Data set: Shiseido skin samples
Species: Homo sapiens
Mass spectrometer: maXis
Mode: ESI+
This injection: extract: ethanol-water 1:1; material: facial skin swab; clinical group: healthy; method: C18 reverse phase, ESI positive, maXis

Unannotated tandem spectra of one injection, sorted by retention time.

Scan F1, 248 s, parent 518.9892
177.108   64; 203.066   55; 231.176   38; 263.124   52; 291.121   39; 314.847   38; 329.090   44; 351.131   37; 359.903   44; 401.095   44; 440.319   45; 498.491   99; 507.490   100; 517.300   39.

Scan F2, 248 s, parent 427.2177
93.072   74; 211.124   100; 224.898   83; 225.144   81; 227.097   82; 249.173   74; 267.128   87; 330.886   86; 350.866   96; 358.864   82; 367.263   82; 405.783   76; 407.021   90; 425.206   89.

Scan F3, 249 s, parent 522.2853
103.089   37; 105.031   33; 195.891   35; 305.174   42; 451.276   47; 483.833   34; 485.777   37; 498.503   37; 507.486   100; 508.496   41; 512.511   36; 519.321   52; 520.287   45; 520.349   61.

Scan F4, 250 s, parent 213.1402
91.052   29; 93.068   46; 95.079   21; 133.099   26; 135.106   12; 149.130   76; 159.116   15; 167.016   14; 168.146   18; 176.985   15; 177.125   28; 185.073   30; 193.037   13; 195.136   100.

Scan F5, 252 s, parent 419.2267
104.077   40; 117.088   71; 147.100   100; 177.118   40; 199.091   38; 263.065   39; 287.121   40; 307.154   41; 331.086   50; 333.912   38; 377.201   40; 404.876   38; 416.722   38; 416.743   40.

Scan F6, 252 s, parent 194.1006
111.080   21; 135.043   20; 149.013   38; 158.968   69; 163.117   32; 170.982   23; 174.980   34; 176.977   100; 177.003   29.

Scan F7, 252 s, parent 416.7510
103.077   100; 117.088   54; 139.035   28; 179.038   29; 181.069   33; 209.130   32; 247.144   31; 275.137   28; 291.911   26; 309.147   30; 321.036   27; 343.870   28; 351.960   29; 415.222   42.

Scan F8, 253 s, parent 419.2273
117.090   57; 131.106   61; 147.099   100; 161.115   93; 177.109   64; 195.063   57; 196.051   57; 246.155   57; 255.169   57; 264.898   65; 305.243   60; 370.104   64; 389.823   62; 417.242   65.

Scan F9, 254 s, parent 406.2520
103.074   100; 133.087   28; 147.102   56; 151.086   27; 170.078   28; 232.926   36; 334.857   28; 368.870   26; 388.678   27; 388.898   32; 393.109   30; 399.356   29; 404.237   50; 404.288   27.

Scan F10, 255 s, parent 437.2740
103.073   100; 117.090   63; 133.087   38; 147.101   74; 177.111   59; 245.136   33; 249.106   35; 264.912   39; 332.388   36; 360.149   33; 388.868   46; 407.219   33; 435.167   81; 435.261   99.

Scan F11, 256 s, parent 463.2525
117.087   51; 129.088   47; 133.083   41; 231.138   36; 359.205   34; 377.211   40; 393.129   38; 394.486   39; 403.208   44; 428.859   41; 446.857   100; 460.266   50; 460.754   60; 460.782   52.

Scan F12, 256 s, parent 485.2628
87.042   25; 89.059   31; 103.075   82; 118.093   30; 147.101   100; 163.081   20; 173.095   22; 189.113   24; 202.120   47; 233.076   28; 356.131   25; 359.858   23; 482.805   49; 483.294   62.

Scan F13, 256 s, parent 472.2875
103.074   100; 103.100   33; 133.084   83; 147.098   66; 159.038   30; 191.129   35; 195.111   39; 202.115   30; 338.218   28; 367.236   30; 434.721   35; 462.162   28; 470.270   71; 470.344   72.

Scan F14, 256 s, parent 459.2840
89.057   38; 103.074   100; 117.090   71; 133.084   36; 147.100   29; 151.086   38; 161.118   57; 165.111   37; 177.115   48; 197.106   33; 206.134   28; 209.116   37; 293.222   36; 407.231   28.

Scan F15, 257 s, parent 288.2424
83.083   14; 169.156   18; 175.014   18; 186.178   11; 202.111   9; 232.206   14; 251.208   9; 252.230   100; 253.229   10; 253.281   10; 267.149   9; 269.250   16; 270.239   21; 280.700   12.

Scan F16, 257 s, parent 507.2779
103.075   100; 117.091   24; 147.101   46; 175.986   14; 297.978   14; 317.143   15; 403.218   18; 447.257   22; 479.871   20; 498.485   18; 504.282   41; 504.792   18; 504.828   23; 505.284   21.

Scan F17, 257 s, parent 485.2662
87.043   26; 103.074   100; 117.091   28; 131.068   25; 147.102   40; 161.117   27; 238.098   25; 285.171   22; 292.905   22; 376.148   25; 385.723   23; 439.313   22; 483.143   23; 483.275   58.

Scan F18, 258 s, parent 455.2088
89.060   32; 133.086   70; 147.100   100; 165.088   30; 191.130   42; 211.096   56; 231.134   39; 335.820   30; 389.206   30; 417.189   34; 420.098   34; 432.192   36; 437.258   31; 453.204   61.

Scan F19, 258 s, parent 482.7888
103.075   39; 117.090   54; 123.042   24; 147.099   100; 151.073   23; 162.108   25; 177.115   21; 191.127   40; 205.141   31; 243.941   23; 282.858   21; 297.173   25; 340.901   23; 482.782   32.

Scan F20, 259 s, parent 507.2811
103.075   100; 147.103   39; 161.116   42; 177.110   40; 235.896   33; 251.128   40; 268.155   37; 336.827   36; 363.205   33; 382.858   33; 403.198   35; 504.293   35; 505.288   56; 505.315   51.

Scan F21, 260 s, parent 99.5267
88.021   39; 88.524   46; 91.648   5; 97.028   100.

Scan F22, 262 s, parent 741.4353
147.105   89; 161.062   63; 167.065   61; 185.136   61; 204.116   68; 230.925   64; 267.017   61; 390.346   78; 428.957   62; 429.140   100; 441.762   67; 588.691   67; 598.313   75; 739.461   93.

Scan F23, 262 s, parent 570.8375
103.074   75; 117.088   46; 118.095   19; 133.084   100; 147.102   79; 161.116   31; 177.115   34; 195.109   24; 205.045   19; 218.134   19; 239.147   30; 504.820   24; 519.130   19; 568.374   25.

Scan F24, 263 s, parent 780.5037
103.073   84; 117.090   86; 206.087   67; 253.169   100; 263.084   62; 275.036   62; 299.094   75; 427.044   62; 435.220   63; 445.062   69; 565.751   79; 596.007   64; 613.810   72; 634.986   83.

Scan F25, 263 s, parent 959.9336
195.062   80; 237.072   87; 291.153   78; 326.022   91; 327.124   74; 339.091   81; 366.045   81; 439.151   84; 501.055   89; 639.374   84; 739.701   90; 767.204   95; 781.215   88; 913.338   100.

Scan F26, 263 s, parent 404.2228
103.074   100; 117.086   83; 147.101   54; 147.118   57; 165.097   58; 233.092   58; 235.153   64; 247.085   83; 249.145   67; 367.207   58; 370.903   63; 384.211   55; 387.222   57; 388.894   91.

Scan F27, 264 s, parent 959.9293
244.912   100; 273.160   86; 304.070   91; 327.099   97; 412.786   73; 476.269   83; 503.658   76; 543.324   80; 609.444   100; 628.416   76; 662.322   85; 693.131   75; 786.588   74; 957.661   85.

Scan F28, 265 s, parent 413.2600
103.075   100; 131.069   30; 133.080   24; 161.116   27; 175.109   26; 177.112   30; 211.009   22; 231.133   23; 259.904   21; 283.176   20; 319.156   21; 321.842   20; 350.854   22; 411.230   40.

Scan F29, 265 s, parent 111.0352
87.003   42; 88.022   100; 94.082   20; 97.024   44; 99.015   82.

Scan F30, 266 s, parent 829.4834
195.120   57; 215.119   60; 228.151   65; 239.127   62; 347.115   56; 562.942   53; 623.266   52; 687.359   60; 699.170   67; 704.158   67; 728.698   52; 733.622   63; 772.386   49; 826.568   100.

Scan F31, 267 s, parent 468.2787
87.079   11; 89.057   25; 103.074   100; 117.090   18; 129.089   21; 133.084   40; 147.101   78; 161.117   22; 165.106   13; 173.116   9; 177.112   30; 187.114   13; 191.128   20; 466.260   10.

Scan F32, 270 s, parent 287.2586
137.094   1; 189.088   2; 210.918   1; 221.032   1; 226.216   100; 227.217   12; 229.054   1; 244.080   2; 256.176   2; 270.248   8; 271.248   1.

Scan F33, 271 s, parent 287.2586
105.100   1; 111.115   1; 211.902   1; 226.215   100; 226.261   2; 227.219   11; 228.895   2; 232.864   1; 264.173   2; 270.239   7; 271.181   1; 271.248   2; 272.250   1; 285.185   1.

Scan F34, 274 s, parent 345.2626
226.215   100; 227.219   12; 228.224   2; 343.207   1.

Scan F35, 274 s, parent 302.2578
109.102   3; 162.921   3; 183.172   5; 226.212   6; 227.220   5; 236.236   18; 238.246   2; 246.222   7; 248.241   6; 250.966   2; 264.235   11; 266.246   100; 267.249   25; 284.255   11.

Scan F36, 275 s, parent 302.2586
95.082   3; 113.059   5; 122.093   4; 123.119   3; 183.173   5; 201.207   4; 236.233   21; 237.240   5; 246.215   4; 264.236   5; 265.234   3; 266.247   100; 267.253   13; 284.260   16.

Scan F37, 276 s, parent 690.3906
103.076   95; 117.088   80; 133.085   57; 147.102   95; 177.111   100; 191.126   53; 235.153   55; 372.866   30; 417.201   32; 591.698   31; 622.213   33; 687.390   37; 687.929   71; 688.427   87.

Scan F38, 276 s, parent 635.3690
89.058   95; 103.074   100; 117.095   71; 133.084   66; 146.038   52; 147.100   93; 161.115   63; 177.115   69; 217.130   52; 218.080   54; 258.325   52; 327.200   68; 593.817   59; 632.866   78.

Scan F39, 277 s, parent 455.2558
103.074   100; 104.080   23; 117.091   76; 133.085   38; 147.101   33; 177.111   19; 191.132   44; 199.090   28; 209.127   17; 333.710   22; 371.689   18; 439.227   21; 452.766   80; 453.252   29.

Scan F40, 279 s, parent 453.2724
103.074   100; 117.091   56; 133.085   23; 147.102   35; 161.117   38; 165.102   16; 177.110   16; 192.133   13; 205.142   16; 209.139   15; 221.138   17; 257.140   11; 451.260   16; 453.269   19.

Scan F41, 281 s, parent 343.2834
109.071   1; 183.181   1; 185.178   1; 205.086   1; 226.220   2; 238.115   1; 240.232   100; 241.234   18; 242.237   4; 258.090   1; 291.114   1; 325.247   2; 326.261   1; 336.147   1.

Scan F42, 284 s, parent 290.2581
102.053   14; 109.097   11; 138.070   17; 180.998   17; 225.241   14; 238.227   11; 242.244   85; 247.123   24; 252.089   11; 254.247   50; 258.028   14; 270.916   28; 272.259   61; 288.290   100.

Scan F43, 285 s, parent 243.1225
134.941   65; 160.956   59; 176.952   63; 184.173   38; 205.111   31; 208.140   39; 221.788   38; 225.028   30; 232.127   41; 233.129   48; 234.122   68; 234.255   42; 239.941   30; 240.022   100.

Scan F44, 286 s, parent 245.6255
191.106   35; 212.967   39; 213.748   43; 222.007   32; 222.106   42; 223.119   60; 226.116   29; 228.969   59; 231.757   69; 232.124   39; 234.121   45; 234.281   28; 240.011   39; 243.126   100.

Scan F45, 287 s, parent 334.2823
97.063   36; 99.083   35; 167.107   22; 211.068   25; 219.215   26; 237.251   31; 250.962   32; 269.265   23; 280.267   42; 280.842   26; 281.275   28; 299.897   27; 316.288   100; 332.129   39.

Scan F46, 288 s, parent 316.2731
109.103   3; 123.113   3; 197.188   3; 214.217   6; 233.263   2; 245.227   3; 250.250   21; 260.236   3; 264.237   3; 278.246   8; 280.263   100; 281.267   23; 298.274   32; 299.277   8.

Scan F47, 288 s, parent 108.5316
87.002   44; 90.528   100; 90.945   6; 96.009   57; 98.515   29.

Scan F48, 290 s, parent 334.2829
95.085   15; 119.085   19; 139.046   17; 174.065   20; 191.044   21; 236.230   18; 275.145   17; 280.259   23; 281.260   38; 299.294   16; 316.286   100; 317.310   24; 317.903   22; 326.656   22.

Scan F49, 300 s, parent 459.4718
95.090   6; 133.087   10; 147.097   12; 175.128   6; 177.146   7; 207.778   6; 230.247   100; 231.254   24; 281.896   8; 322.004   7; 349.186   6; 350.811   6; 391.342   6; 416.221   7.

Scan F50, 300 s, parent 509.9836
103.075   52; 133.085   71; 157.067   23; 165.150   24; 173.116   24; 177.102   24; 183.102   23; 227.104   26; 365.124   26; 386.977   28; 421.876   29; 439.231   34; 451.486   26; 507.503   100.

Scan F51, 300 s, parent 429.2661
99.043   60; 124.080   72; 203.108   56; 223.154   90; 271.070   53; 277.121   61; 291.861   87; 298.278   59; 324.179   100; 335.074   59; 383.862   53; 401.991   63; 409.312   63; 427.243   61.

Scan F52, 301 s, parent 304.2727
148.968   21; 157.099   14; 188.095   14; 231.056   19; 243.023   17; 245.066   14; 257.272   13; 265.107   16; 268.263   100; 281.931   14; 284.143   13; 286.271   57; 287.288   28; 300.023   16.

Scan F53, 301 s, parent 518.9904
89.057   20; 103.075   71; 133.082   100; 147.100   42; 151.091   16; 159.110   16; 177.110   31; 244.164   25; 261.131   21; 283.176   20; 498.496   16; 507.493   37; 516.288   19; 517.317   32.

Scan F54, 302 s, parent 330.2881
119.085   5; 123.113   4; 206.885   5; 211.207   10; 236.090   5; 264.270   18; 274.245   6; 277.269   7; 292.266   8; 294.280   100; 311.153   4; 312.287   13; 314.205   6; 314.918   6.

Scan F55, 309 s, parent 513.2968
87.044   50; 89.063   39; 101.052   32; 102.070   39; 117.094   44; 133.083   100; 135.099   37; 147.099   42; 151.081   39; 177.115   39; 199.091   41; 213.119   33; 400.706   33; 432.275   34.

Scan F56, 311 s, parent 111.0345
88.022   80; 91.027   100; 97.029   91; 98.950   38; 99.919   11; 100.030   22.

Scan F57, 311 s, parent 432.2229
119.083   100; 133.088   8; 135.080   22; 175.044   6; 205.140   4; 233.072   5; 281.137   10; 297.134   5; 300.114   7; 363.875   4; 367.150   9; 380.995   5; 415.212   52; 416.216   20.

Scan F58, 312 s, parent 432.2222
91.053   13; 103.074   11; 119.085   100; 120.089   25; 135.080   56; 136.083   8; 161.094   10; 166.037   15; 281.135   17; 282.140   7; 300.109   18; 367.153   33; 415.211   61; 416.212   22.

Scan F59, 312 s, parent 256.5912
98.975   23; 119.087   20; 159.009   23; 169.051   69; 171.091   28; 173.009   23; 178.061   39; 212.084   22; 212.102   26; 227.068   29; 236.086   57; 245.090   100; 251.055   21; 254.098   79.

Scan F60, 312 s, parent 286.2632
107.081   4; 135.082   5; 197.189   6; 227.086   5; 233.225   4; 236.081   4; 238.253   9; 240.244   4; 244.072   4; 250.249   5; 251.244   7; 268.262   100; 268.308   7; 269.266   31.
